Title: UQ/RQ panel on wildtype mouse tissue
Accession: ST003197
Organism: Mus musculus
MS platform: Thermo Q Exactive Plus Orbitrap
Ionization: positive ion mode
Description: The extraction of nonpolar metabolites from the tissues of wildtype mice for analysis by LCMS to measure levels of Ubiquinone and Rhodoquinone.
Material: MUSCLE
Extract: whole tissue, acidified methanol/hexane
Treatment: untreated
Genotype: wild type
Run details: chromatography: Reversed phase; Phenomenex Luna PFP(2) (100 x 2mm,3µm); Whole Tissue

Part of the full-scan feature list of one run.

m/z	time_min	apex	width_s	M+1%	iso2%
851.595	4.21	5.7e4	10	-	-
705.502	4.21	4.4e4	18	-	-
733.557	4.21	4.3e4	26	-	-
721.477	4.21	4.1e4	11	-	-
816.655	4.21	3.9e4	10	-	-
853.577	4.21	3.8e4	12	-	-
947.714	4.21	3.4e4	9	-	-
650.429	4.21	3.4e4	6	-	-
902.673	4.21	3.2e4	4	-	-
617.424	4.21	2.4e4	7	-	-
626.500	4.21	2.4e4	13	-	-
963.733	4.21	2.3e4	7	-	-
654.557	4.21	2.2e4	5	-	-
740.596	4.21	2.2e4	6	-	-
678.004	4.22	4.6e4	11	-	-
687.518	4.22	4.0e4	2	-	-
857.530	4.22	3.1e4	4	-	-
828.616	4.22	3.0e4	6	-	-
875.632	4.22	2.1e4	6	-	-
941.731	4.23	4.2e4	7	-	-
772.636	4.24	5.8e4	11	-	-
841.679	4.24	5.7e4	8	-	-
797.520	4.24	5.3e4	9	-	-
949.705	4.24	5.0e4	7	-	-
822.608	4.24	4.9e4	10	52	-
839.678	4.24	4.5e4	9	-	-
852.596	4.24	4.0e4	9	-	-
969.672	4.24	3.9e4	8	-	-
794.087	4.24	3.7e4	12	130	-
742.577	4.24	3.6e4	19	-	-
848.633	4.24	3.4e4	7	-	-
667.395	4.24	3.3e4	9	-	-
704.508	4.24	3.3e4	30	-	-
606.404	4.24	2.9e4	4	-	-
639.422	4.24	2.4e4	11	-	-
676.514	4.24	2.4e4	7	-	-
744.444	4.24	2.2e4	4	-	-
873.617	4.24	2.1e4	5	-	-
714.546	4.24	2.1e4	17	-	-
724.471	4.24	2.1e4	7	-	-
736.045	4.25	5.0e4	11	107	-
757.581	4.25	4.0e4	5	-	-
879.290	4.25	3.9e4	11	48	-
754.620	4.25	3.1e4	6	-	-
703.553	4.25	3.0e4	4	-	-
825.651	4.25	2.3e4	6	-	-
852.124	4.25	2.2e4	11	-	-
606.619	4.25	2.0e4	24	-	-
780.609	4.26	3.2e4	3	-	-
726.583	4.26	2.5e4	3	-	-
838.652	4.27	4.1e4	6	-	-
762.593	4.27	3.0e4	3	-	-
727.579	4.27	2.0e4	10	-	-
681.496	4.28	3.8e4	5	-	-
684.555	4.28	3.7e4	7	-	-
663.015	4.28	2.4e4	8	-	-
899.670	4.29	5.3e4	9	-	-
941.748	4.29	5.2e4	10	-	-
820.596	4.29	4.5e4	28	-	-
674.499	4.29	4.1e4	12	-	-
798.670	4.29	4.1e4	6	-	-
796.651	4.29	3.8e4	9	-	-
904.685	4.29	3.6e4	4	-	-
743.563	4.29	3.5e4	22	-	-
881.298	4.29	3.4e4	9	-	-
741.576	4.29	2.8e4	9	-	-
692.033	4.29	2.7e4	9	-	-
612.516	4.29	2.6e4	5	-	-
813.630	4.30	5.4e4	9	-	-
855.638	4.30	5.2e4	7	-	-
688.522	4.30	5.1e4	19	-	-
743.418	4.30	4.8e4	6	-	-
862.503	4.30	4.8e4	33	-	-
761.584	4.30	4.4e4	35	-	-
729.537	4.30	4.3e4	25	-	-
840.667	4.30	4.3e4	10	-	-
815.637	4.30	4.0e4	5	-	-
797.642	4.30	3.9e4	16	-	-
830.626	4.30	3.8e4	10	-	-
616.467	4.30	3.7e4	31	-	-
802.627	4.30	3.7e4	19	-	-
944.710	4.30	3.5e4	11	-	-
956.733	4.30	3.5e4	14	-	-
821.612	4.30	3.2e4	12	-	-
699.520	4.30	2.7e4	33	-	-
710.468	4.31	4.4e4	13	-	-
771.604	4.31	4.4e4	4	73	-
853.599	4.31	4.2e4	9	-	-
633.507	4.31	4.1e4	8	-	-
888.753	4.31	4.1e4	15	-	-
672.540	4.31	4.0e4	10	-	-
948.696	4.31	3.1e4	14	-	-
825.575	4.31	2.9e4	6	-	-
713.548	4.31	2.8e4	14	-	-
995.684	4.31	2.8e4	11	-	-
973.727	4.31	2.8e4	6	94	-
756.628	4.31	2.7e4	5	-	-
715.448	4.31	2.7e4	4	-	-
750.626	4.31	2.3e4	13	-	-
726.463	4.31	2.1e4	3	-	-
976.737	4.31	2.0e4	4	-	-
800.586	4.32	3.5e4	9	-	-
738.628	4.32	3.4e4	8	-	-
693.014	4.32	2.1e4	10	-	-
680.585	4.32	2.0e4	3	-	-
779.094	4.33	2.8e4	7	-	-
622.538	4.33	2.2e4	9	-	-
876.639	4.33	2.0e4	12	-	-
808.677	4.34	4.5e4	7	-	-
684.545	4.34	3.7e4	15	-	-
701.539	4.34	3.3e4	24	-	-
750.074	4.34	3.2e4	9	-	-
768.618	4.34	2.5e4	5	-	-
604.447	4.36	3.1e4	4	-	-
797.170	4.36	2.6e4	2	-	-
872.771	4.37	5.3e4	9	33	-
827.606	4.37	4.9e4	9	-	-
787.463	4.37	3.4e4	14	-	-
973.714	4.37	3.1e4	3	-	-
816.668	4.37	2.8e4	4	-	-
651.449	4.37	2.7e4	6	-	-
629.476	4.38	5.8e4	36	-	-
671.450	4.38	5.6e4	11	-	-
946.725	4.38	5.5e4	36	-	-
616.623	4.38	5.3e4	9	-	-
865.155	4.38	5.1e4	6	-	-
950.701	4.38	4.9e4	14	-	-
618.621	4.38	4.7e4	33	-	-
851.581	4.38	4.5e4	2	-	-
755.573	4.38	4.3e4	19	-	-
969.695	4.38	4.1e4	6	-	-
847.625	4.38	4.0e4	17	-	-
705.490	4.38	3.8e4	7	-	-
656.386	4.38	3.6e4	31	48	-
618.411	4.38	3.5e4	4	-	-
617.505	4.38	3.5e4	13	44	-
846.633	4.38	3.3e4	25	-	-
833.586	4.38	3.2e4	17	-	-
660.512	4.38	3.2e4	15	-	-
818.600	4.38	3.0e4	23	-	-
979.696	4.38	3.0e4	7	-	-
958.713	4.38	3.0e4	6	-	-
715.570	4.38	2.9e4	17	-	-
752.625	4.38	2.7e4	9	-	-
763.505	4.38	2.6e4	8	-	-
974.742	4.38	2.5e4	12	-	-
798.541	4.38	2.4e4	9	-	-
988.693	4.38	2.4e4	6	-	-
722.618	4.38	2.4e4	4	-	-
815.644	4.39	5.7e4	11	-	-
843.680	4.39	4.5e4	8	-	-
828.638	4.39	3.8e4	7	-	-
681.501	4.39	3.5e4	7	-	-
783.637	4.39	3.2e4	5	-	-
790.562	4.39	2.6e4	4	-	-
844.609	4.39	2.3e4	9	-	-
874.627	4.39	2.0e4	7	-	-
945.728	4.40	4.7e4	6	-	-
811.575	4.40	4.2e4	4	-	-
751.490	4.40	4.0e4	15	-	-
900.653	4.40	3.8e4	12	-	-
769.613	4.40	3.7e4	19	-	-
956.740	4.40	3.5e4	10	-	-
667.412	4.40	3.4e4	18	-	-
962.730	4.40	3.4e4	4	-	-
711.441	4.40	3.2e4	19	-	-
977.715	4.40	3.1e4	9	-	-
975.717	4.40	2.8e4	9	-	-
606.408	4.40	2.8e4	29	-	-
894.176	4.40	2.5e4	6	-	-
638.558	4.40	2.5e4	10	-	-
692.459	4.40	2.4e4	6	-	-
631.553	4.40	2.3e4	6	-	-
773.566	4.41	5.8e4	23	-	-
824.684	4.41	4.3e4	14	-	-
812.652	4.41	4.2e4	17	-	-
733.544	4.41	3.7e4	10	-	-
960.729	4.41	3.2e4	18	-	-
714.557	4.41	2.1e4	7	-	-
782.656	4.42	5.1e4	6	-	-
833.441	4.42	4.0e4	5	-	-
945.712	4.44	5.3e4	15	-	-
691.495	4.44	4.6e4	4	-	-
627.387	4.44	4.2e4	23	-	-
723.481	4.44	4.2e4	12	-	-
792.532	4.44	3.9e4	11	-	-
972.744	4.44	3.5e4	47	-	-
995.695	4.44	3.5e4	6	-	-
748.529	4.44	3.3e4	6	-	-
873.631	4.44	3.3e4	13	-	-
850.727	4.44	3.1e4	9	-	-
845.653	4.44	3.1e4	10	-	-
983.701	4.44	3.0e4	6	-	-
694.608	4.44	2.9e4	6	-	-
726.459	4.44	2.7e4	4	-	-
861.655	4.44	2.7e4	15	-	-
636.426	4.44	2.7e4	7	-	-
706.483	4.44	2.6e4	4	-	-
750.515	4.44	2.4e4	6	-	-
643.455	4.44	2.4e4	12	-	-
613.346	4.44	2.3e4	21	-	-
980.725	4.44	2.2e4	15	-	-
711.559	4.44	2.1e4	8	-	-
793.544	4.45	5.7e4	12	-	-
694.461	4.45	4.6e4	6	-	-
809.536	4.45	4.4e4	12	-	-
741.575	4.45	3.7e4	4	-	-
880.619	4.45	3.6e4	10	-	-
802.620	4.45	3.6e4	5	-	-
816.654	4.45	3.2e4	4	-	-
618.420	4.45	3.1e4	12	-	-
612.357	4.45	2.9e4	40	-	-
764.669	4.45	2.7e4	6	-	-
605.527	4.45	2.5e4	7	-	-
854.712	4.45	2.1e4	3	-	-
963.732	4.46	4.7e4	10	71	-
769.608	4.46	3.9e4	3	-	-
851.571	4.46	3.8e4	6	44	-
736.511	4.46	3.0e4	10	-	-
715.433	4.46	2.9e4	12	-	-
764.660	4.46	2.7e4	12	-	-
653.479	4.46	2.7e4	9	-	-
848.633	4.48	5.3e4	9	-	-
930.718	4.48	4.6e4	5	-	-
877.596	4.48	3.5e4	15	-	-
793.681	4.48	3.2e4	5	-	-
954.734	4.49	5.8e4	36	-	-
916.691	4.49	5.4e4	7	-	-
726.596	4.49	3.5e4	18	-	-
650.537	4.49	3.3e4	3	-	-
979.706	4.49	3.1e4	10	-	-
692.611	4.49	2.8e4	6	-	-
854.600	4.49	2.8e4	13	-	-
871.182	4.49	2.3e4	2	-	-
855.246	4.49	2.3e4	2	-	-
659.424	4.49	2.2e4	4	-	-
743.416	4.50	4.0e4	60	-	-
678.591	4.50	3.1e4	9	54	-
680.608	4.51	5.2e4	7	-	-
707.481	4.51	4.5e4	12	-	-
674.488	4.51	4.3e4	6	-	-
890.636	4.51	3.8e4	4	-	-
838.695	4.51	3.2e4	8	-	-
977.723	4.51	3.2e4	6	-	-
752.647	4.52	4.7e4	9	-	-
817.591	4.52	4.3e4	10	65	-
821.578	4.52	4.2e4	9	-	-
689.485	4.52	4.1e4	7	-	-
762.568	4.52	4.1e4	6	-	-
685.571	4.52	4.0e4	7	-	-
804.598	4.52	4.0e4	15	-	-
751.506	4.52	3.9e4	4	-	-
750.511	4.52	3.9e4	7	-	-
852.739	4.52	3.9e4	9	-	-
975.739	4.52	3.5e4	10	-	-
971.758	4.52	3.4e4	9	-	-
726.585	4.52	3.3e4	14	-	-
727.590	4.52	3.3e4	12	-	-
609.582	4.52	3.1e4	10	-	-
754.648	4.52	3.1e4	6	-	-
666.615	4.52	2.4e4	10	-	-
779.676	4.52	2.2e4	8	-	-
751.647	4.52	2.1e4	7	-	-
969.720	4.53	5.8e4	15	-	-
827.623	4.53	5.7e4	6	-	-
616.588	4.53	5.6e4	3	-	-
900.800	4.53	5.5e4	3	-	-
681.491	4.53	5.4e4	4	-	-
983.694	4.53	5.4e4	5	-	-
750.659	4.53	5.3e4	8	-	-
736.527	4.53	5.1e4	5	-	-
833.424	4.53	5.0e4	31	-	-
812.515	4.53	5.0e4	5	-	-
828.642	4.53	5.0e4	4	-	-
763.520	4.53	4.9e4	4	-	-
875.787	4.53	4.4e4	4	-	-
672.535	4.53	4.3e4	9	-	-
712.579	4.53	4.3e4	4	-	-
826.692	4.53	4.1e4	8	-	-
765.506	4.53	4.0e4	17	-	-
741.600	4.53	3.9e4	6	-	-
848.769	4.53	3.9e4	2	-	-
796.679	4.53	3.8e4	18	-	-
605.540	4.53	3.8e4	10	58	-
880.748	4.53	3.7e4	23	-	-
708.633	4.53	3.6e4	7	-	-
734.554	4.53	3.6e4	14	-	-
864.756	4.53	3.5e4	12	-	-
853.718	4.53	3.5e4	17	85	-
735.510	4.53	3.5e4	4	-	-
683.544	4.53	3.3e4	13	-	-
862.743	4.53	3.3e4	20	-	-
632.478	4.53	3.3e4	10	-	-
740.625	4.53	3.3e4	6	-	-
668.616	4.53	3.3e4	7	-	-
727.602	4.53	3.1e4	5	-	-
696.629	4.53	3.1e4	6	-	-
646.455	4.53	3.0e4	31	-	-
990.745	4.53	2.9e4	7	-	-
720.527	4.53	2.9e4	7	-	-
724.641	4.53	2.7e4	9	-	-
609.571	4.53	2.7e4	10	-	-
846.753	4.53	2.6e4	2	-	-
699.580	4.53	2.6e4	6	-	-
876.634	4.53	2.5e4	6	-	-
989.726	4.53	2.5e4	12	-	-
834.441	4.53	2.4e4	41	-	-
622.562	4.53	2.4e4	7	-	-
619.527	4.53	2.4e4	6	-	-
710.627	4.53	2.3e4	7	-	-
609.349	4.53	2.3e4	7	-	-
706.519	4.54	5.6e4	3	-	-
808.699	4.54	5.3e4	7	-	-
834.707	4.54	5.2e4	6	-	-
721.489	4.54	5.2e4	12	-	-
955.722	4.54	4.9e4	6	-	-
766.664	4.54	4.9e4	7	-	-
728.608	4.54	4.9e4	4	-	-
794.704	4.54	4.8e4	4	-	-
756.598	4.54	4.8e4	6	-	-
958.712	4.54	4.5e4	8	-	-
608.577	4.54	4.4e4	20	-	-
890.782	4.54	4.3e4	30	-	-
639.408	4.54	4.2e4	5	-	-
702.542	4.54	4.1e4	10	-	-
973.726	4.54	3.7e4	10	-	-
738.646	4.54	3.5e4	6	-	-
755.607	4.54	3.4e4	3	-	-
742.606	4.54	3.3e4	9	-	-
736.640	4.54	3.1e4	14	-	-
974.741	4.54	3.1e4	14	-	-
987.735	4.54	3.1e4	14	-	-
744.444	4.54	3.1e4	13	-	-
727.426	4.54	3.0e4	4	-	-
836.728	4.54	2.9e4	9	-	-
979.682	4.54	2.6e4	2	-	-
699.591	4.54	2.4e4	6	-	-
607.563	4.54	2.4e4	6	-	-
779.521	4.54	2.2e4	9	-	-
777.553	4.55	4.4e4	4	33	-
853.589	4.55	4.2e4	12	-	-
733.533	4.55	3.7e4	4	-	-
860.716	4.55	3.5e4	22	-	-
627.382	4.55	3.1e4	4	-	-
986.723	4.55	2.4e4	10	-	-
748.520	4.56	3.5e4	7	-	-
785.577	4.57	5.6e4	9	-	-
813.628	4.57	5.1e4	3	-	-
667.397	4.57	3.1e4	7	-	-
877.585	4.57	3.0e4	6	-	-
978.788	4.57	2.9e4	4	-	-
707.632	4.57	2.3e4	5	-	-
821.595	4.58	2.5e4	3	-	-
661.435	4.59	5.0e4	18	-	-
786.598	4.59	4.9e4	5	-	-
751.499	4.59	3.5e4	2	-	-
971.741	4.59	3.5e4	7	-	-
795.540	4.59	3.4e4	15	-	-
972.762	4.59	3.3e4	6	-	-
727.415	4.59	3.2e4	4	-	-
838.630	4.59	3.0e4	2	-	-
659.415	4.59	3.0e4	5	-	-
602.597	4.59	2.4e4	17	-	-
960.771	4.61	5.2e4	4	-	-
662.601	4.61	5.0e4	6	-	-
822.724	4.61	4.0e4	7	-	-
816.657	4.61	3.2e4	6	-	-
688.609	4.61	2.3e4	4	-	-
720.651	4.62	4.2e4	6	-	-
950.668	4.62	4.1e4	2	-	-
973.744	4.62	3.6e4	9	-	-
964.765	4.62	2.9e4	3	-	-
826.708	4.62	2.9e4	6	-	-
852.721	4.62	2.8e4	3	-	-
602.610	4.62	2.8e4	4	-	-
603.453	4.62	2.7e4	5	-	-
979.703	4.62	2.6e4	5	-	-
778.695	4.63	4.3e4	11	-	-
970.735	4.63	3.4e4	12	-	-
811.544	4.63	3.2e4	6	-	-
783.635	4.63	3.1e4	14	-	-
831.623	4.63	2.8e4	12	-	-
836.745	4.63	2.6e4	6	-	-
644.368	4.63	2.6e4	17	-	-
722.651	4.63	2.5e4	2	-	-
672.528	4.63	2.1e4	3	-	-
705.505	4.64	3.0e4	7	-	-
830.617	4.64	2.8e4	7	-	-
966.720	4.64	2.8e4	7	-	-
779.683	4.64	2.1e4	9	-	-
800.588	4.65	3.0e4	10	-	-
618.557	4.66	5.4e4	4	-	-
644.593	4.66	4.8e4	9	-	-
676.609	4.66	4.3e4	5	45	-
767.516	4.66	3.2e4	6	-	-
625.477	4.66	2.3e4	4	-	-
690.515	4.66	2.1e4	13	-	-
799.564	4.67	5.4e4	14	-	-
880.597	4.67	4.3e4	12	-	-
767.503	4.67	3.8e4	20	-	-
